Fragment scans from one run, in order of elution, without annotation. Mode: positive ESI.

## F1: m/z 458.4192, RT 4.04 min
[(88.1121, 43); (315.1765, 7); (317.3096, 7); (317.3217, 6); (319.3241, 6); (334.3155, 9); (335.3196, 18); (351.3192, 9); (352.3253, 7); (353.3297, 35); (363.3209, 17); (381.3121, 10); (441.3467, 100); (458.4230, 36)]

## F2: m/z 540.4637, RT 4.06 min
[(102.1272, 56); (177.1078, 3); (253.1141, 3); (261.1078, 3); (262.1164, 3); (281.0569, 3); (340.3174, 2); (496.3191, 4); (505.4145, 5); (522.4055, 2); (523.3686, 2); (523.4161, 7); (523.4722, 4); (540.4591, 100)]

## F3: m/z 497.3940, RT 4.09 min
[(59.0625, 21); (184.0741, 5); (377.1237, 3); (392.3263, 1); (415.2679, 6); (415.2862, 4); (420.3492, 2); (453.2571, 2); (462.3824, 2); (479.3304, 4); (480.2723, 1); (480.4099, 3); (480.4860, 2); (497.3938, 100)]

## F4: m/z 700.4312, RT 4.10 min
[(264.0976, 2); (482.2447, 1); (482.2633, 3); (523.1315, 1); (596.1754, 3); (602.5223, 5); (638.1347, 1); (638.1697, 2); (640.1638, 14); (643.1708, 1); (658.1838, 2); (659.2919, 5); (683.4257, 1); (700.4338, 100)]

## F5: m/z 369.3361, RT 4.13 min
[(59.0606, 6); (85.0665, 10); (88.1098, 8); (89.1147, 6); (128.9539, 12); (164.9523, 29); (215.1809, 4); (266.9782, 100); (295.2232, 3); (301.1416, 32); (324.3240, 23); (324.9509, 4); (339.3328, 4)]

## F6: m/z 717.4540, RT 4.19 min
[(119.0849, 3); (120.0886, 1); (431.2282, 2); (432.2305, 3); (481.2821, 4); (498.2038, 1); (499.2944, 1); (564.2832, 3); (565.2983, 2); (566.3025, 9); (615.1859, 5); (616.1774, 18); (700.3766, 26); (717.4521, 100)]

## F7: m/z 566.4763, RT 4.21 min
[(88.1116, 20); (147.1160, 3); (369.3535, 89); (549.3464, 3); (566.4694, 100)]

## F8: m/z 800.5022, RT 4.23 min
[(59.0617, 5); (149.0215, 10); (150.0262, 4); (167.0311, 4); (184.0710, 6); (391.2831, 26); (392.2872, 45); (393.2907, 29); (409.3237, 3); (410.3248, 5); (413.2669, 8); (414.2695, 7); (782.5713, 13); (800.5035, 100)]

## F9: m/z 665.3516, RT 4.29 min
[(119.0841, 9); (133.0642, 11); (235.1507, 6); (237.1641, 15); (279.1261, 9); (307.1320, 3); (411.1883, 11); (413.1909, 3); (429.1937, 6); (441.1900, 11); (531.2772, 7); (605.1907, 4); (607.4500, 6); (665.3506, 100)]

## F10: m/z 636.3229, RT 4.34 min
[(589.2856, 10); (619.2966, 100); (636.3240, 15)]

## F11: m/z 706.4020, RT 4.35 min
[(88.1124, 17); (219.1747, 1); (316.1770, 2); (413.2560, 3); (428.2889, 3); (591.5661, 2); (616.1958, 1); (618.3701, 3); (646.1594, 2); (648.4277, 1); (660.1282, 3); (689.3778, 1); (689.5353, 1); (706.4040, 100)]

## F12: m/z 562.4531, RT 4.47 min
[(102.1268, 4); (124.0046, 1); (284.3366, 1); (320.2003, 1); (320.2251, 10); (334.2408, 11); (338.2400, 22); (352.2501, 18); (352.2748, 3); (413.2775, 3); (502.3229, 4); (544.4523, 10); (545.3319, 1); (562.4529, 100)]

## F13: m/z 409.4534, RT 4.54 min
[(71.0858, 1); (113.1312, 1); (149.0221, 36); (150.0254, 18); (167.0329, 5); (168.0365, 3); (262.1519, 1); (279.1610, 2); (280.1621, 3); (392.2880, 36); (409.4508, 100)]

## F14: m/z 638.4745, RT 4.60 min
[(301.1403, 20); (621.3116, 100)]

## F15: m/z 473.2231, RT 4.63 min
[(147.0196, 16); (147.1161, 4); (165.0301, 7); (210.9913, 5); (229.0015, 8); (305.0338, 8); (361.0965, 19); (417.1587, 100); (473.2216, 48)]

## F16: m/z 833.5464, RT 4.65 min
[(163.1100, 2); (217.1573, 2); (219.1746, 7); (417.1593, 48); (486.2243, 3); (524.2812, 2); (562.3298, 2); (592.2679, 14); (648.3297, 8); (704.3904, 8); (742.4487, 2); (760.4479, 2); (798.5063, 4); (833.5444, 100)]

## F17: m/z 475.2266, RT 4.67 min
[(147.0195, 6); (148.0239, 3); (362.0956, 4); (363.1042, 8); (417.1578, 3); (418.1610, 31); (419.1652, 100); (475.2285, 65)]

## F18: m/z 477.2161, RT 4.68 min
[(159.0804, 3); (213.1624, 5); (215.1422, 12); (223.0507, 19); (243.1728, 5); (271.2053, 21); (279.1137, 34); (305.0333, 20); (335.1771, 62); (361.0966, 45); (417.1592, 100); (477.2160, 8)]

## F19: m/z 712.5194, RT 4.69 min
[(88.1124, 14); (89.1172, 2); (621.3033, 5); (621.3231, 4); (630.3492, 1); (643.3138, 1); (644.2880, 5); (652.1413, 2); (671.3895, 1); (694.3383, 2); (694.3723, 6); (703.9371, 1); (710.2616, 2); (712.5109, 100)]

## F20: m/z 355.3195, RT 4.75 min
[(57.0724, 4); (69.0718, 3); (85.1029, 3); (95.0892, 4); (97.0985, 4); (109.1020, 5); (267.2641, 4); (267.2812, 5); (303.2979, 5); (321.3093, 9); (321.3217, 9); (337.3098, 81); (338.3434, 100); (355.3194, 32)]

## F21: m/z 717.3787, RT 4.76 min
[(97.0758, 26); (184.0714, 14); (509.1836, 1); (565.2599, 1); (566.2477, 2); (616.1806, 14); (616.2013, 3); (622.3147, 6); (622.3649, 1); (638.3292, 1); (653.5419, 1); (699.2523, 2); (717.3799, 100)]

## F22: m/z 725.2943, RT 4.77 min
[(623.3198, 4); (624.3220, 8); (643.2954, 100); (684.2390, 5); (725.2935, 54)]

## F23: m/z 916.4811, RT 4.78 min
[(509.1826, 7); (565.2490, 12); (621.3108, 100); (638.3388, 39)]

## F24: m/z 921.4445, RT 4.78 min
[(301.1418, 16); (643.2932, 100); (921.4496, 67)]

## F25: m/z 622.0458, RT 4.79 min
[(223.0521, 21); (224.0551, 10); (271.2061, 12); (272.2097, 13); (279.1154, 19); (280.1185, 13); (335.1782, 16); (336.1817, 19); (453.1241, 23); (454.1277, 30); (509.1871, 54); (510.1906, 100); (565.2497, 23); (566.2527, 81)]

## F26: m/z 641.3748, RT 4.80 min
[(455.1280, 3); (510.1857, 3); (511.1927, 11); (512.1956, 16); (567.2538, 6); (568.2583, 16); (623.3171, 7); (624.3210, 100)]

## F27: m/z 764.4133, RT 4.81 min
[(143.1539, 12); (144.1117, 4); (144.1566, 3); (509.1851, 9); (565.2491, 12); (579.5337, 6); (621.3122, 100); (663.3216, 17); (704.3052, 6)]

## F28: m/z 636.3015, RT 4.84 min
[(337.1567, 10); (348.2495, 3); (563.2299, 3); (601.4719, 20); (619.2942, 100); (619.4778, 51); (621.3062, 7)]

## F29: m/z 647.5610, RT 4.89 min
[(253.1940, 7); (254.1994, 8); (271.2047, 5); (272.2093, 5); (335.2377, 6); (336.2395, 10); (353.2473, 47); (354.2510, 65); (371.2578, 63); (372.2613, 90); (389.2684, 75); (390.2725, 100); (612.5079, 10); (630.5193, 27)]

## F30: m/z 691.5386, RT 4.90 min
[(184.0721, 8); (301.1410, 33); (413.2670, 100); (691.5382, 33)]

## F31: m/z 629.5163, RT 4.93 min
[(253.2006, 13); (271.1979, 12); (307.2363, 9); (350.3369, 15); (351.1721, 21); (351.3298, 20); (351.3619, 11); (353.2437, 100); (371.2608, 95); (389.2695, 93); (413.2568, 15); (569.3016, 10); (612.3565, 9); (612.4310, 28)]

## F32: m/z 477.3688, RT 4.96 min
[(59.0623, 100); (149.0271, 3); (223.0560, 4); (239.1409, 8); (279.1294, 3); (305.0308, 10); (335.1784, 15); (361.0938, 13); (400.2264, 5); (417.1597, 30); (417.3358, 13); (459.3898, 5); (460.2917, 11); (475.8668, 5)]

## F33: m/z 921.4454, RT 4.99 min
[(301.1406, 48); (643.2930, 95); (921.4458, 100)]

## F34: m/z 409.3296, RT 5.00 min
[(71.0853, 5); (149.0228, 84); (150.0264, 37); (165.0909, 3); (167.0332, 13); (168.0349, 6); (261.1501, 4); (262.1563, 4); (279.1570, 6); (280.1620, 12); (391.2860, 5); (392.2893, 100); (409.3307, 21)]

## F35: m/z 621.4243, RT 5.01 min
[(223.0512, 13); (271.2063, 10); (279.1130, 13); (335.1770, 15); (377.0955, 5); (397.0638, 4); (433.1570, 5); (453.1253, 20); (509.1869, 95); (535.2422, 4); (565.2479, 100); (591.3042, 5); (621.4241, 11)]

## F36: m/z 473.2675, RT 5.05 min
[(59.0622, 19); (102.1292, 2); (147.0228, 3); (225.0646, 3); (301.1529, 7); (305.1277, 3); (361.1044, 4); (413.2716, 20); (414.2759, 9); (417.1613, 51); (417.1980, 3); (456.0907, 5); (473.2650, 100)]

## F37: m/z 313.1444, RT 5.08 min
[(91.0544, 73); (149.0222, 100); (205.0869, 25); (212.1268, 5); (229.1550, 4); (239.0736, 7); (296.1476, 4); (296.2350, 5); (313.1471, 56)]

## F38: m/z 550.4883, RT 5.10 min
[(88.1119, 92); (165.0846, 14); (221.0818, 23); (318.1011, 20); (383.3736, 30); (434.3400, 23); (438.2034, 42); (490.2679, 100); (494.2412, 25); (494.2511, 16); (494.2654, 25); (509.3168, 20); (515.4371, 20); (550.4858, 47)]

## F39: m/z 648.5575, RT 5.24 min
[(319.2419, 3); (337.2515, 14); (355.2632, 77); (373.2736, 91); (391.2845, 100); (613.5204, 3); (631.5319, 14); (648.5566, 51)]

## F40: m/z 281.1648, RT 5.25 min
[(121.0284, 5); (122.0311, 4); (123.0318, 3); (149.0224, 55); (150.0256, 77); (151.0271, 100); (205.0858, 5); (206.0872, 9); (207.0907, 21); (281.1646, 28)]

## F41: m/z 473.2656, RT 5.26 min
[(59.0624, 20); (83.0627, 1); (147.0245, 2); (165.0295, 2); (195.0957, 1); (195.1145, 2); (301.1389, 4); (413.2492, 2); (413.2642, 5); (413.2867, 2); (414.2609, 4); (417.1549, 17); (441.3403, 6); (473.2680, 100)]

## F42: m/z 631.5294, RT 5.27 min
[(337.2422, 15); (352.3670, 14); (353.2741, 12); (353.3505, 13); (353.3722, 14); (355.2639, 100); (373.2777, 78); (391.2907, 90); (572.3652, 14); (572.3890, 9); (572.4033, 23); (613.5060, 9); (614.1844, 9); (631.5363, 12)]

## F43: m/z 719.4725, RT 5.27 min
[(184.0728, 35); (219.1735, 14); (441.3040, 6); (558.1826, 3); (616.1660, 4); (616.1857, 6); (617.1775, 100); (702.4492, 18); (719.4684, 29)]

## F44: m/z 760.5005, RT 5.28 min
[(184.0718, 24); (701.5573, 6); (702.5619, 100); (760.5098, 26)]

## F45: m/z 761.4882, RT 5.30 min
[(163.1118, 4); (179.1065, 4); (184.0736, 9); (185.0756, 3); (219.1743, 84); (632.3319, 31); (688.3948, 42); (702.5579, 7); (703.5640, 43); (723.5375, 4); (744.4602, 27); (761.4890, 100)]

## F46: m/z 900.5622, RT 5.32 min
[(623.5032, 100); (842.5910, 11); (883.5361, 17); (900.5704, 68)]

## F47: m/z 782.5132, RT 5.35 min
[(184.0734, 3); (217.1571, 6); (219.1736, 12); (260.1628, 5); (303.1715, 2); (346.1748, 8); (541.4789, 1); (564.3445, 22); (616.1649, 1); (665.4694, 2); (724.5469, 9); (764.5502, 1); (782.5140, 100)]

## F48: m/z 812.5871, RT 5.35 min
[(184.0726, 12); (754.5399, 100); (812.5977, 55)]

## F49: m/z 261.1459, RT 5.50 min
[(98.9733, 92); (98.9800, 100); (99.9809, 19); (140.0020, 79); (158.9950, 36); (159.9980, 42); (201.0323, 41); (243.1379, 45)]

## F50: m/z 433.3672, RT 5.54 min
[(71.0871, 2); (83.0902, 3); (119.0878, 4); (127.0741, 7); (136.0782, 3); (149.0194, 3); (163.1486, 6); (167.0648, 5); (169.0757, 2); (177.1597, 4); (289.2876, 7); (307.3000, 22); (416.2153, 15); (433.3694, 100)]

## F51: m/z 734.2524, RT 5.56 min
[(616.1780, 100); (674.2321, 20); (734.2507, 16)]

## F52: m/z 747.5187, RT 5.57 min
[(184.0744, 20); (301.1401, 100); (469.3645, 58); (575.5043, 24); (689.5575, 76); (747.5215, 69)]

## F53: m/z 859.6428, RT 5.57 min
[(413.2658, 100); (469.3637, 18); (777.5211, 5)]

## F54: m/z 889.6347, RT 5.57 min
[(759.5698, 100); (871.6198, 34); (889.6302, 90)]

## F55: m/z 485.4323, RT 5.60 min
[(59.0619, 30); (59.0830, 1); (121.1093, 1); (450.3550, 3); (452.3355, 3); (467.3582, 6); (467.4583, 4); (485.4318, 100)]

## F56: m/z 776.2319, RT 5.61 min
[(146.9812, 8); (184.0716, 20); (281.0474, 10); (341.0208, 10); (355.0700, 27); (371.1008, 30); (429.0904, 13); (445.1188, 22); (503.1037, 10); (571.4759, 13); (593.4531, 85); (717.4448, 98); (730.5458, 66); (776.2360, 100)]

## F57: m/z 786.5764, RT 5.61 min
[(184.0723, 5); (263.2333, 1); (311.2542, 2); (313.2727, 9); (337.2748, 9); (339.2818, 1); (476.3195, 1); (513.3093, 2); (575.5043, 22); (593.5158, 3); (601.5140, 4); (645.4888, 17); (727.5034, 2); (786.5715, 100)]

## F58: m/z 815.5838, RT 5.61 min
[(184.0734, 11); (219.1746, 25); (233.1890, 10); (626.5222, 8); (643.4685, 8); (757.5438, 10); (767.4672, 15); (798.5346, 7); (802.5397, 5); (803.5478, 8); (804.5564, 100); (805.5539, 3)]

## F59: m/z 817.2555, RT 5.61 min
[(179.1056, 25); (184.0733, 34); (219.1725, 60); (643.4774, 11); (730.5347, 100); (730.5596, 43); (782.5115, 16); (800.5474, 21); (804.5519, 13); (804.5746, 11); (805.5492, 36); (805.5825, 11); (806.5649, 31); (817.2669, 54)]

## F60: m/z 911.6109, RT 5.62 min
[(435.1890, 1); (516.3129, 1); (517.3123, 2); (591.3378, 1); (643.4704, 2); (730.5452, 1); (752.5121, 1); (767.4609, 4); (804.5778, 1); (826.5406, 19); (829.5432, 2); (853.5780, 1); (867.5316, 8); (911.6158, 100)]

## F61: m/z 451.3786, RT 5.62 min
[(59.0625, 8); (151.0733, 6); (165.0895, 14); (177.0880, 7); (251.1615, 5); (265.1782, 6); (293.2121, 5); (307.2165, 4); (321.2412, 4); (335.2568, 5); (367.1996, 6); (391.3220, 13); (409.3275, 27); (451.3769, 100)]

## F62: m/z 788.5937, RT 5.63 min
[(184.0725, 11); (730.5391, 100); (788.5925, 33)]

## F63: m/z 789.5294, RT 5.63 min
[(184.0731, 12); (730.5411, 8); (731.5424, 100); (752.5215, 9)]

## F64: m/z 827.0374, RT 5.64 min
[(146.9813, 4); (184.0712, 6); (621.4881, 12); (622.5007, 3); (643.4693, 100); (644.4733, 45); (767.4673, 88); (768.4648, 65); (768.5333, 3); (808.6029, 9); (809.5858, 5); (823.8951, 5); (827.0413, 12)]

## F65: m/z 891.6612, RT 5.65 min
[(184.0728, 8); (613.5180, 11); (614.5214, 60); (761.5862, 7); (804.5557, 100); (806.5121, 4); (829.5023, 3); (874.5515, 15)]

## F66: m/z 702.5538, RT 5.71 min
[(184.0724, 7); (250.2527, 3); (307.2448, 1); (325.2516, 2); (335.2359, 2); (353.2476, 3); (426.2820, 1); (444.2914, 4); (462.3055, 13); (504.4767, 3); (506.4958, 1); (522.4836, 5); (684.5429, 14); (702.5500, 100)]

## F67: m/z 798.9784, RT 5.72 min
[(149.0172, 12); (184.0745, 100); (391.2835, 58); (756.5385, 7); (758.5994, 10); (779.5275, 28); (780.5662, 17)]

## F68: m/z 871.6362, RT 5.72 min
[(88.0773, 4); (88.1122, 40); (184.0703, 14); (754.5134, 4); (756.5503, 100); (779.5334, 5); (782.5681, 4); (783.5778, 4); (784.5695, 20); (802.5671, 10); (803.5245, 13); (803.5837, 9); (836.5764, 5); (854.5482, 8)]

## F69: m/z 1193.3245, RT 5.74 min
[(756.5652, 8); (778.5344, 77); (779.5445, 13); (780.5494, 22); (781.5604, 9); (802.5429, 24); (803.5390, 13); (804.5560, 18); (805.5612, 8); (826.5369, 9); (828.5508, 6); (830.5731, 13); (852.5530, 37); (1193.3145, 100)]

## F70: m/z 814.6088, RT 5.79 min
[(184.0730, 11); (755.4611, 3); (756.5557, 100); (814.6013, 29)]

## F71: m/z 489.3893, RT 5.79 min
[(131.0831, 5); (137.0953, 4); (149.0974, 5); (163.0737, 4); (165.0900, 5); (177.0920, 18); (233.1472, 5); (289.2167, 5); (373.3085, 7); (401.3785, 5); (411.3577, 5); (429.3747, 100)]

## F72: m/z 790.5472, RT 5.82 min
[(184.0729, 60); (595.4691, 8); (601.5227, 27); (619.4716, 13); (649.5217, 10); (703.5778, 47); (719.4623, 12); (743.4620, 13); (756.5590, 35); (757.5638, 26); (778.5374, 100); (780.5691, 6); (781.5649, 12); (782.5737, 7)]

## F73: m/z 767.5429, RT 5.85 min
[(184.0721, 8); (194.0585, 2); (595.4729, 2); (626.5222, 15); (666.4774, 2); (703.5769, 2); (704.5833, 3); (705.5731, 2); (719.4670, 2); (725.5574, 6); (726.5590, 7); (727.5643, 4); (756.5513, 20); (767.5433, 100)]

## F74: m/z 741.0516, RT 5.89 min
[(184.0726, 32); (542.4874, 4); (542.5090, 7); (551.4976, 15); (552.5058, 7); (595.4703, 11); (599.4961, 21); (600.4940, 8); (666.4798, 20); (682.4501, 7); (703.5771, 72); (719.4479, 7); (725.5602, 100); (741.0460, 19)]

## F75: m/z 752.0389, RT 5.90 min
[(184.0721, 54); (185.0746, 5); (542.4891, 8); (595.4749, 12); (666.4896, 27); (703.5811, 74); (704.5815, 68); (706.5410, 9); (719.4423, 3); (719.4747, 9); (725.5565, 100); (726.5705, 5); (752.0435, 33)]

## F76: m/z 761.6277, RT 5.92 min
[(184.0725, 22); (703.5769, 100)]

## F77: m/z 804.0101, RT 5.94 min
[(146.9817, 5); (184.0723, 81); (185.0764, 5); (599.5029, 11); (621.4797, 70); (744.4642, 5); (745.4801, 100); (745.5577, 63); (778.5331, 20); (779.5399, 15); (782.5690, 50); (783.5731, 70); (784.5788, 25); (801.9880, 5)]

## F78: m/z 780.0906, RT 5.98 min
[(184.0721, 100); (574.4933, 4); (595.4769, 6); (596.4754, 19); (597.4768, 9); (719.4573, 4); (720.4661, 22); (721.4706, 7); (756.5604, 12); (758.5613, 3); (778.5262, 8)]

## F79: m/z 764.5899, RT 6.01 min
[(184.0725, 47); (337.2732, 6); (579.5340, 3); (623.5029, 100); (706.5368, 60)]

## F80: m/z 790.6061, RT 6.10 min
[(184.0723, 13); (369.3513, 20); (404.3902, 9); (732.5558, 100); (790.5986, 40)]

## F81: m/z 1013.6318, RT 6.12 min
[(198.1308, 4); (214.1223, 100); (270.1904, 15); (806.5763, 27); (807.6100, 31); (808.5729, 6); (828.5124, 12); (829.5325, 7); (829.5663, 23); (957.5589, 27); (957.5901, 28); (1013.6387, 64)]

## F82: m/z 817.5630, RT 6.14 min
[(184.0728, 18); (645.4858, 14); (769.4774, 18); (806.5708, 100); (807.5726, 17); (808.5795, 5); (809.5827, 5)]

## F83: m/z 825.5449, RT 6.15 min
[(184.0718, 1); (367.1927, 1); (478.3282, 11); (479.3292, 1); (550.3293, 11); (551.3317, 1); (623.5052, 4); (661.4211, 1); (697.4214, 4); (785.4522, 2); (806.5695, 2); (807.5800, 1); (808.5807, 1); (825.5437, 100)]

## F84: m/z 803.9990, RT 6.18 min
[(184.0726, 39); (185.0740, 4); (621.4897, 17); (745.4769, 17); (758.5727, 6); (782.5699, 75); (783.5745, 100); (784.5786, 34)]

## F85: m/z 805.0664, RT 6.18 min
[(184.0732, 40); (599.5063, 9); (621.4832, 100); (622.4935, 40); (717.5884, 9); (745.4789, 75); (746.4847, 39); (759.5696, 9); (769.4713, 9); (780.5513, 17); (782.5693, 46); (783.5745, 23); (784.5773, 28); (785.5812, 14)]

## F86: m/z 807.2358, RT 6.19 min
[(86.0971, 4); (124.9991, 8); (184.0722, 100); (185.0747, 25); (804.9986, 10)]

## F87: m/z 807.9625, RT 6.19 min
[(86.0973, 3); (124.9995, 8); (184.0727, 100); (185.0753, 37); (804.9994, 13)]

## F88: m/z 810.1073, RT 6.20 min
[(124.9992, 4); (184.0725, 100); (185.0754, 30); (186.0766, 19)]

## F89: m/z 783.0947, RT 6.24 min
[(86.0974, 4); (124.9996, 9); (184.0724, 100); (185.0749, 14); (496.3397, 3); (780.0760, 4); (781.0779, 5)]

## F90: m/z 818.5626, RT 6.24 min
[(184.0720, 19); (185.0779, 4); (623.5104, 6); (759.5683, 26); (760.5776, 100); (782.5768, 24); (783.6084, 4); (804.5556, 21)]

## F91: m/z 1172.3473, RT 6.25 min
[(184.0722, 8); (621.4948, 4); (745.4792, 10); (758.5731, 37); (759.5698, 4); (780.5555, 49); (781.5443, 4); (782.5744, 67); (783.5748, 6); (804.5524, 100); (805.5535, 10); (1172.3418, 33)]

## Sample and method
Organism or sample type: Mus musculus
Time: 24 weeks of age
Treatment: control diet
Material: plasma
Strain: C57BL/6
Data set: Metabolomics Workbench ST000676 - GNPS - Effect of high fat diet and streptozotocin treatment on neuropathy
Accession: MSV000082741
